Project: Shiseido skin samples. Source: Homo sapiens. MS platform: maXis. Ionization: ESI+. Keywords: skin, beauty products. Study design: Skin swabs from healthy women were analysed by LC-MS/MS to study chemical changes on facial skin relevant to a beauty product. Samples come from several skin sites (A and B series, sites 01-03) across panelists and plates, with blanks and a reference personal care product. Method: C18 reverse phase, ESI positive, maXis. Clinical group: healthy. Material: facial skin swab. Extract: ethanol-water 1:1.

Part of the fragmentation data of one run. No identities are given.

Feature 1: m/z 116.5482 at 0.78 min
<peaks>
77.060 0.084
87.025 0.046
88.026 0.082
96.045 0.143
99.085 0.078
105.039 1.000
112.993 0.068
114.023 0.087
114.044 0.757
115.006 0.213
</peaks>

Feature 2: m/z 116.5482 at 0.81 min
<peaks>
96.032 0.194
105.039 0.496
114.045 1.000
115.006 0.134
115.047 0.100
</peaks>

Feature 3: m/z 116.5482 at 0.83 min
<peaks>
97.992 0.184
99.081 0.169
105.038 1.000
114.043 0.342
</peaks>

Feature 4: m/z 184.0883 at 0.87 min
<peaks>
95.026 0.092
96.031 0.104
113.035 0.155
117.041 0.385
126.044 1.000
127.049 0.095
135.049 0.534
154.074 0.096
181.041 0.159
184.087 0.757
</peaks>

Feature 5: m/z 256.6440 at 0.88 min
<peaks>
117.089 0.188
122.094 0.167
147.069 0.214
147.085 0.158
171.033 0.193
190.096 0.739
191.061 1.000
208.064 0.184
209.074 0.301
239.147 0.294
</peaks>

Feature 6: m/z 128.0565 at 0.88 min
<peaks>
87.031 0.131
96.034 0.323
105.038 0.679
114.045 1.000
115.007 0.166
115.022 0.096
123.049 0.118
</peaks>

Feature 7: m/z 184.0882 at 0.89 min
<peaks>
95.026 0.075
105.038 0.066
117.038 0.167
117.147 0.070
126.045 1.000
127.051 0.065
135.051 0.236
135.073 0.099
143.999 0.100
154.075 0.077
</peaks>

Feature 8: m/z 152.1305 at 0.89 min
<peaks>
96.034 0.104
105.039 0.146
117.092 0.523
118.095 0.061
125.054 0.052
133.018 0.052
134.061 0.066
135.103 1.000
136.108 0.058
152.129 0.105
</peaks>

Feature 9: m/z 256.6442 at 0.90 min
<peaks>
126.093 0.216
147.068 0.443
173.048 0.303
188.128 1.000
190.068 0.227
190.098 0.956
191.061 0.372
206.138 0.298
209.070 0.617
239.148 0.213
</peaks>

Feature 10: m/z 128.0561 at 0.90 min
<peaks>
96.033 0.161
96.997 0.128
105.040 0.863
114.044 1.000
114.131 0.126
114.926 0.041
115.003 0.347
115.998 0.141
123.050 0.168
</peaks>

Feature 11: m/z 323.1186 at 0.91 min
<peaks>
154.074 0.249
189.028 0.175
189.125 0.257
190.096 0.110
191.057 0.192
207.031 0.874
222.019 0.126
266.106 0.117
277.094 0.123
323.115 1.000
</peaks>

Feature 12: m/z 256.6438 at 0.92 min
<peaks>
96.037 0.260
138.059 0.431
172.033 0.363
173.048 0.365
188.129 0.384
190.093 0.651
191.060 1.000
199.101 0.365
206.138 0.304
209.072 0.848
</peaks>

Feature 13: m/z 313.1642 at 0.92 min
<peaks>
119.032 0.060
139.037 0.108
154.076 0.198
177.068 0.046
179.065 0.089
197.077 0.164
235.111 0.170
293.155 1.000
294.154 0.084
313.168 0.050
</peaks>

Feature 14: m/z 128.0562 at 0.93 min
<peaks>
78.022 0.083
96.034 0.182
99.006 0.049
105.040 0.384
114.044 1.000
115.007 0.180
123.048 0.102
</peaks>

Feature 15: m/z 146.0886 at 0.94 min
<peaks>
90.051 0.089
102.973 0.061
103.009 0.049
110.009 0.053
117.038 0.063
117.065 0.081
126.074 0.085
127.064 0.064
133.034 0.093
146.087 1.000
</peaks>

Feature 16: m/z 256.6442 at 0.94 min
<peaks>
138.061 0.210
171.042 0.365
188.091 0.229
188.130 1.000
190.098 0.677
191.059 0.704
199.102 0.187
209.070 0.243
210.102 0.206
239.149 0.415
</peaks>

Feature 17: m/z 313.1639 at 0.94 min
<peaks>
137.039 0.086
139.035 0.104
154.077 0.164
179.067 0.060
195.080 0.055
197.077 0.078
235.115 0.168
293.154 1.000
294.158 0.110
313.159 0.058
</peaks>

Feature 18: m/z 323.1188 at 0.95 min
<peaks>
105.038 0.092
154.077 0.247
167.004 0.143
188.130 0.138
190.073 0.113
190.097 0.148
205.018 0.122
207.031 0.625
224.036 0.105
323.118 1.000
</peaks>

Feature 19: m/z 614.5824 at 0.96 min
<peaks>
154.074 0.510
307.136 0.479
312.939 0.166
331.070 0.154
354.023 0.161
431.077 0.213
436.971 0.198
446.936 0.133
478.210 0.163
547.530 1.000
</peaks>

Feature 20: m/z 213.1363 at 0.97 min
<peaks>
89.060 0.081
117.071 0.080
126.070 0.051
133.085 0.081
146.088 0.628
151.097 0.067
175.080 0.055
177.113 0.051
195.123 1.000
196.127 0.083
</peaks>

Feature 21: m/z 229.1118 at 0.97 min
<peaks>
96.043 0.106
128.989 0.108
130.979 0.158
133.043 0.145
144.979 0.114
161.061 0.129
162.062 1.000
189.028 0.155
206.027 0.117
207.031 0.913
</peaks>

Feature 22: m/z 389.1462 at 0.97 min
<peaks>
137.039 0.068
177.068 0.083
195.081 0.128
197.006 0.042
215.017 0.055
235.114 0.157
255.046 0.081
273.056 0.067
293.154 1.000
294.157 0.118
</peaks>

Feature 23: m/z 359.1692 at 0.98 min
<peaks>
157.084 1.000
181.077 0.058
213.062 0.056
223.047 0.091
224.053 0.049
226.068 0.058
227.040 0.049
241.058 0.472
311.134 0.116
357.134 0.061
</peaks>

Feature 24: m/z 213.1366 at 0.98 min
<peaks>
89.064 0.093
105.034 0.068
117.068 0.077
133.089 0.092
137.084 0.072
146.086 0.694
147.084 0.099
175.082 0.105
177.115 0.085
195.122 1.000
</peaks>

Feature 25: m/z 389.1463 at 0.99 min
<peaks>
137.040 0.097
159.059 0.055
177.070 0.163
235.111 0.130
237.039 0.057
255.051 0.077
273.057 0.066
293.154 1.000
294.157 0.104
353.115 0.065
</peaks>

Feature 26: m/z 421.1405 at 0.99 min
<peaks>
157.084 0.730
193.056 0.221
211.065 0.273
217.101 0.233
241.036 1.000
259.047 0.504
271.981 0.128
287.042 0.902
305.050 0.471
306.052 0.165
</peaks>

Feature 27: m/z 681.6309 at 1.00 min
<peaks>
154.076 1.000
209.067 0.106
307.145 0.246
308.143 0.065
545.943 0.055
547.532 0.579
548.030 0.219
556.531 0.274
614.576 0.110
677.969 0.088
</peaks>

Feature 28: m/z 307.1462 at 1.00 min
<peaks>
154.071 0.660
173.130 0.298
175.071 0.786
176.070 0.522
191.060 0.443
209.070 0.588
210.076 0.314
278.041 0.314
305.158 0.794
307.143 1.000
</peaks>

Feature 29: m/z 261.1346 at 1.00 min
<peaks>
162.060 0.047
173.052 0.036
210.076 0.031
219.054 0.064
237.064 0.152
237.090 0.035
238.069 0.028
244.134 0.037
251.083 0.035
261.132 1.000
</peaks>

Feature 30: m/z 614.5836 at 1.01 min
<peaks>
154.075 1.000
250.104 0.255
307.146 0.273
308.148 0.379
436.977 0.327
478.196 0.270
509.360 0.260
547.525 0.626
548.064 0.273
557.036 0.377
</peaks>
